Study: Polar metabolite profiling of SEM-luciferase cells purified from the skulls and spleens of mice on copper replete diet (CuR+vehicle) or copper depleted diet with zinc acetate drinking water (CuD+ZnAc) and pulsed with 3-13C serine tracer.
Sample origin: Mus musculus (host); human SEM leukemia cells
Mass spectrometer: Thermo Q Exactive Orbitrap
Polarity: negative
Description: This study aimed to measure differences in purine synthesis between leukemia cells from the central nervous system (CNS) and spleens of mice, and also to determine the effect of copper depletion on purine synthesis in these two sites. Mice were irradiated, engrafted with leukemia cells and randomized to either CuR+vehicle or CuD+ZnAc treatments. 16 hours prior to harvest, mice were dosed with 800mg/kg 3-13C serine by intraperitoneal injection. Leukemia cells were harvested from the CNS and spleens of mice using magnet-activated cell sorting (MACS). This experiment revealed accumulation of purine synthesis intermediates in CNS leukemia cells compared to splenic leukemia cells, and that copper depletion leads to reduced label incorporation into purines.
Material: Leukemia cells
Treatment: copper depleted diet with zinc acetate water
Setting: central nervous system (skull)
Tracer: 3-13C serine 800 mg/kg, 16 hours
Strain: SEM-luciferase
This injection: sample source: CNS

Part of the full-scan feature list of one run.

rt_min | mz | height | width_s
0.06 | 98.949 | 5.2e5 | 18
0.16 | 136.864 | 1.4e5 | 46
0.34 | 135.946 | 3.1e6 | 14
0.46 | 310.879 | 2.0e5 | 78
0.46 | 116.935 | 1.6e5 | 99
0.51 | 135.946 | 3.1e6 | 7
0.59 | 175.025 | 2.5e6 | 32
0.61 | 125.900 | 3.0e5 | 16
0.77 | 114.937 | 3.1e5 | 11
0.79 | 135.946 | 3.4e6 | 15
0.79 | 125.900 | 3.2e5 | 34
0.85 | 114.936 | 3.1e5 | 6
0.88 | 175.025 | 2.5e6 | 13
0.88 | 232.925 | 1.4e5 | 23
0.90 | 135.946 | 3.4e6 | 7
0.92 | 107.037 | 1.5e5 | 22
0.92 | 400.870 | 1.4e5 | 94
1.06 | 114.937 | 3.1e5 | 13
1.06 | 184.969 | 2.7e5 | 86
1.08 | 100.986 | 2.2e6 | 141
1.08 | 140.979 | 3.2e5 | 100
1.12 | 138.986 | 5.5e5 | 78
1.14 | 148.052 | 3.5e5 | 5
1.14 | 229.987 | 1.9e5 | 71
1.14 | 175.063 | 1.9e5 | 8
1.14 | 118.041 | 1.8e5 | 8
1.14 | 150.068 | 1.5e5 | 9
1.14 | 198.079 | 1.4e5 | 8
1.16 | 132.057 | 6.5e5 | 7
1.16 | 107.037 | 5.2e5 | 5
1.16 | 163.063 | 4.2e5 | 7
1.16 | 121.052 | 3.1e5 | 7
1.16 | 145.052 | 2.8e5 | 7
1.16 | 122.036 | 2.2e5 | 7
1.20 | 257.982 | 3.7e6 | 78
1.20 | 228.933 | 6.2e5 | 90
1.20 | 166.958 | 3.9e5 | 98
1.22 | 135.946 | 3.6e6 | 21
1.23 | 298.158 | 6.8e5 | 126
1.23 | 337.186 | 1.5e5 | 41
1.25 | 162.961 | 1.0e6 | 91
1.25 | 244.907 | 2.9e5 | 87
1.25 | 174.017 | 2.1e5 | 91
1.27 | 365.996 | 1.8e5 | 81
1.29 | 188.940 | 5.0e5 | 81
1.31 | 125.900 | 2.4e5 | 6
1.35 | 334.897 | 2.2e5 | 91
1.37 | 364.992 | 9.7e5 | 95
1.43 | 204.914 | 4.5e5 | 89
1.43 | 294.905 | 2.1e5 | 94
1.49 | 351.013 | 2.8e5 | 89
1.49 | 155.000 | 1.6e5 | 94
1.51 | 106.041 | 3.4e6 | 5
1.51 | 132.057 | 2.1e6 | 5
1.51 | 107.037 | 1.4e6 | 5
1.51 | 171.068 | 1.1e6 | 5
1.51 | 163.063 | 1.0e6 | 5
1.51 | 148.052 | 8.4e5 | 5
1.51 | 121.052 | 7.9e5 | 5
1.51 | 159.068 | 7.0e5 | 5
1.51 | 175.063 | 7.0e5 | 6
1.51 | 157.052 | 6.8e5 | 6
1.51 | 134.036 | 5.9e5 | 5
1.51 | 130.041 | 5.7e5 | 6
1.51 | 136.052 | 5.3e5 | 5
1.51 | 120.057 | 4.7e5 | 5
1.51 | 189.079 | 4.7e5 | 7
1.51 | 122.036 | 4.5e5 | 6
1.51 | 118.041 | 4.5e5 | 5
1.51 | 131.036 | 4.4e5 | 5
1.51 | 202.074 | 4.1e5 | 7
1.51 | 198.079 | 3.9e5 | 8
1.51 | 147.068 | 3.8e5 | 6
1.51 | 150.068 | 3.8e5 | 5
1.51 | 187.063 | 3.7e5 | 5
1.51 | 173.083 | 3.7e5 | 5
1.51 | 162.068 | 3.5e5 | 7
1.51 | 210.079 | 3.1e5 | 6
1.51 | 144.057 | 2.7e5 | 6
1.51 | 185.083 | 2.6e5 | 6
1.51 | 133.041 | 2.5e5 | 9
1.51 | 201.078 | 2.5e5 | 5
1.51 | 138.942 | 2.5e5 | 98
1.51 | 105.046 | 2.4e5 | 8
1.51 | 121.041 | 2.4e5 | 5
1.51 | 241.085 | 2.2e5 | 6
1.51 | 173.046 | 2.2e5 | 20
1.51 | 184.063 | 2.1e5 | 6
1.51 | 183.068 | 2.0e5 | 5
1.51 | 199.062 | 1.8e5 | 11
1.51 | 123.057 | 1.6e5 | 61
1.51 | 125.036 | 1.6e5 | 37
1.51 | 203.094 | 1.5e5 | 12
1.51 | 196.063 | 1.4e5 | 4
1.53 | 182.932 | 1.7e5 | 88
1.55 | 122.968 | 1.0e6 | 96
1.55 | 116.960 | 3.8e5 | 156
1.55 | 125.901 | 2.7e5 | 14
1.60 | 135.971 | 2.5e5 | 88
1.62 | 295.886 | 2.4e5 | 51
1.62 | 226.997 | 2.0e5 | 69
1.62 | 297.884 | 1.7e5 | 49
1.64 | 463.265 | 3.5e5 | 13
1.64 | 332.175 | 2.3e5 | 12
1.64 | 925.526 | 1.5e5 | 5
1.66 | 175.025 | 2.7e6 | 109
1.66 | 747.523 | 2.2e6 | 10
1.66 | 786.536 | 1.6e6 | 13
1.66 | 834.534 | 1.4e6 | 12
1.66 | 810.535 | 1.1e6 | 12
1.66 | 865.510 | 5.2e5 | 12
1.66 | 838.568 | 5.2e5 | 12
1.66 | 771.525 | 4.3e5 | 10
1.66 | 907.539 | 3.7e5 | 7
1.66 | 909.556 | 3.2e5 | 10
1.66 | 393.770 | 3.1e5 | 18
1.66 | 761.523 | 3.1e5 | 15
1.66 | 867.523 | 2.9e5 | 9
1.66 | 911.571 | 2.7e5 | 14
1.66 | 745.508 | 2.6e5 | 10
1.66 | 821.538 | 2.3e5 | 8
1.66 | 913.586 | 2.1e5 | 9
1.66 | 353.217 | 2.0e5 | 50
1.66 | 800.552 | 1.7e5 | 5
1.68 | 788.552 | 2.5e6 | 15
1.68 | 462.258 | 8.8e5 | 15
1.68 | 775.556 | 7.9e5 | 12
1.68 | 812.550 | 6.5e5 | 13
1.68 | 819.524 | 5.1e5 | 10
1.68 | 769.509 | 3.8e5 | 9
1.68 | 863.570 | 3.3e5 | 10
1.68 | 824.551 | 3.0e5 | 10
1.68 | 832.517 | 2.5e5 | 8
1.68 | 808.518 | 2.5e5 | 9
1.68 | 475.266 | 2.1e5 | 6
1.68 | 98.398 | 2.0e5 | 7
1.68 | 795.524 | 1.8e5 | 9
1.68 | 392.762 | 1.7e5 | 7
1.70 | 883.541 | 2.1e6 | 13
1.70 | 861.557 | 8.6e5 | 9
1.70 | 773.540 | 7.7e5 | 9
1.70 | 484.307 | 6.9e5 | 12
1.70 | 722.518 | 6.2e5 | 45
1.70 | 461.251 | 5.1e5 | 14
1.70 | 857.525 | 4.6e5 | 16
1.70 | 101.036 | 2.3e5 | 58
1.70 | 534.304 | 2.2e5 | 8
1.70 | 213.982 | 1.6e5 | 102
1.70 | 724.533 | 1.6e5 | 6
1.72 | 312.173 | 2.4e6 | 145
1.72 | 654.306 | 1.5e6 | 11
1.72 | 766.547 | 1.4e6 | 29
1.72 | 750.552 | 1.3e6 | 38
1.72 | 265.149 | 1.3e6 | 29
1.72 | 764.529 | 8.7e5 | 13
1.72 | 473.284 | 7.7e5 | 34
1.72 | 570.129 | 7.0e5 | 18
1.72 | 811.538 | 6.4e5 | 14
1.72 | 760.520 | 5.8e5 | 16
1.72 | 421.228 | 4.8e5 | 33
1.72 | 337.313 | 4.7e5 | 36
1.72 | 91.030 | 4.1e5 | 41
1.72 | 626.275 | 3.9e5 | 8
1.72 | 839.572 | 3.9e5 | 12
1.72 | 797.540 | 3.7e5 | 9
1.72 | 134.895 | 3.1e5 | 10
1.72 | 716.528 | 2.6e5 | 16
1.72 | 945.361 | 2.4e5 | 5
1.72 | 826.565 | 2.2e5 | 6
1.72 | 146.927 | 1.8e5 | 10
1.72 | 168.984 | 1.6e5 | 10
1.72 | 153.020 | 1.5e5 | 42
1.74 | 309.281 | 1.4e6 | 15
1.74 | 742.544 | 6.5e5 | 61
1.74 | 384.058 | 5.6e5 | 21
1.74 | 328.287 | 4.8e5 | 9
1.74 | 482.256 | 4.0e5 | 21
1.74 | 859.540 | 3.7e5 | 16
1.74 | 896.606 | 3.7e5 | 30
1.74 | 854.598 | 3.5e5 | 5
1.74 | 327.192 | 3.5e5 | 104
1.74 | 144.976 | 2.9e5 | 99
1.74 | 282.281 | 2.8e5 | 23
1.74 | 321.211 | 2.4e5 | 12
1.74 | 365.344 | 2.1e5 | 7
1.74 | 352.287 | 2.1e5 | 7
1.74 | 321.002 | 2.0e5 | 9
1.74 | 91.177 | 1.7e5 | 9
1.76 | 485.993 | 2.0e6 | 26
1.76 | 279.234 | 1.1e6 | 13
1.76 | 268.984 | 6.6e5 | 10
1.76 | 574.133 | 6.4e5 | 21
1.76 | 866.561 | 6.4e5 | 31
1.76 | 266.033 | 6.2e5 | 18
1.76 | 307.265 | 3.9e5 | 9
1.76 | 740.528 | 3.9e5 | 54
1.76 | 856.613 | 3.8e5 | 22
1.76 | 318.981 | 3.0e5 | 7
1.76 | 167.018 | 2.6e5 | 14
1.76 | 850.615 | 2.4e5 | 17
